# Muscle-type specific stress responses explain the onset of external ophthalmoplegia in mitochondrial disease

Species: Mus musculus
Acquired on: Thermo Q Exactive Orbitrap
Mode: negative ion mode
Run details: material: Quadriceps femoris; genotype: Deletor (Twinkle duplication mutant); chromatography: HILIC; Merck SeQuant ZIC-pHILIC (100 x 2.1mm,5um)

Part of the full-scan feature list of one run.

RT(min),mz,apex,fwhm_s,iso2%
0.15,56.996,3.6e6,13,-
0.21,122.968,3.5e6,17,-
0.21,440.861,2.9e5,7,-
0.21,227.202,2.3e5,13,-
0.25,114.056,2.3e5,8,-
0.31,103.015,3.6e5,18,-
0.33,85.030,4.2e5,37,-
0.35,61.012,8.4e5,13,-
0.35,60.955,3.7e5,14,-
0.35,256.237,2.7e5,13,-
0.43,61.006,5.9e6,9,-
0.49,56.996,3.9e6,11,-
0.53,60.980,8.2e6,12,-
0.53,378.886,2.7e5,8,-
0.57,227.202,2.7e5,21,-
0.59,56.996,4.0e6,11,-
0.61,59.014,2.8e6,36,-
0.61,60.990,2.4e6,11,-
0.65,122.968,3.8e6,15,-
0.65,60.011,8.2e5,7,-
0.69,75.009,3.5e5,17,-
0.69,59.025,3.1e5,17,-
0.73,115.077,2.1e5,17,-
0.83,116.072,4.1e5,57,-
0.85,56.996,4.2e6,11,-
0.85,91.029,1.9e5,6,-
0.87,59.025,3.4e5,36,-
0.89,237.125,3.0e5,25,-
0.92,60.022,4.4e5,32,-
0.92,256.236,3.5e5,26,-
0.92,189.943,3.2e5,18,-
0.94,122.968,4.6e6,20,-
0.94,59.025,2.3e5,11,-
0.96,75.009,3.9e5,32,-
0.96,188.935,2.7e5,7,-
0.96,268.924,2.2e5,8,-
1.00,213.079,2.4e5,31,-
1.02,440.887,2.4e5,17,-
1.04,135.066,2.5e5,18,-
1.06,612.799,3.6e5,19,-
1.08,135.971,3.0e5,20,-
1.10,61.006,8.4e6,8,-
1.10,103.015,2.9e5,14,-
1.14,96.970,3.5e5,21,-
1.16,94.981,7.0e5,51,-
1.20,122.968,4.9e6,11,-
1.22,61.006,8.4e6,7,-
1.22,59.014,2.9e6,27,-
1.26,61.006,4.1e6,9,-
1.26,163.061,2.4e5,23,-
1.28,91.022,3.8e5,31,-
1.28,188.935,3.2e5,22,-
1.30,61.006,8.2e6,6,-
1.36,91.029,2.3e5,7,-
1.38,56.996,4.7e6,13,-
1.38,91.041,4.0e5,15,-
1.40,100.002,4.4e5,25,-
1.44,124.002,1.0e6,38,-
1.46,312.914,9.4e5,47,-
1.46,440.861,6.0e5,65,-
1.50,135.971,2.7e5,13,-
1.54,61.005,4.5e6,7,-
1.54,347.886,9.0e5,20,-
1.56,61.006,8.4e6,9,-
1.56,367.882,5.0e5,22,-
1.56,167.961,2.4e5,9,-
1.58,189.943,2.6e5,21,-
1.60,400.868,2.0e6,52,-
1.62,250.940,3.5e5,91,-
1.66,356.904,6.8e5,69,-
1.66,89.024,3.8e5,13,-
1.67,484.850,5.2e5,21,-
1.67,506.832,4.9e5,26,-
1.67,612.799,4.0e5,18,-
1.71,440.887,4.0e5,38,-
1.73,59.014,2.9e6,7,-
1.73,378.886,6.2e5,21,-
1.75,60.980,5.2e6,6,-
1.77,311.296,3.2e6,14,-
1.79,59.014,3.1e6,17,-
1.79,297.280,2.3e6,15,-
1.79,130.087,5.9e5,7,-
1.81,325.185,2.6e6,15,-
1.81,283.281,2.5e6,19,-
1.81,339.201,1.7e6,14,-
1.81,402.269,1.1e6,11,-
1.83,567.537,1.2e6,14,-
1.85,56.996,5.3e6,39,-
1.85,311.169,3.4e6,13,-
1.85,255.345,3.2e6,17,-
1.85,297.153,1.2e6,13,-
1.85,418.318,1.2e6,22,-
1.85,339.216,1.2e6,15,-
1.85,311.259,1.0e6,8,-
1.85,641.574,8.1e5,6,-
1.87,255.251,3.9e6,12,-
1.87,270.216,2.1e6,13,-
1.87,341.270,1.3e6,17,-
1.87,301.239,7.0e5,14,-
1.89,281.249,4.0e6,13,-
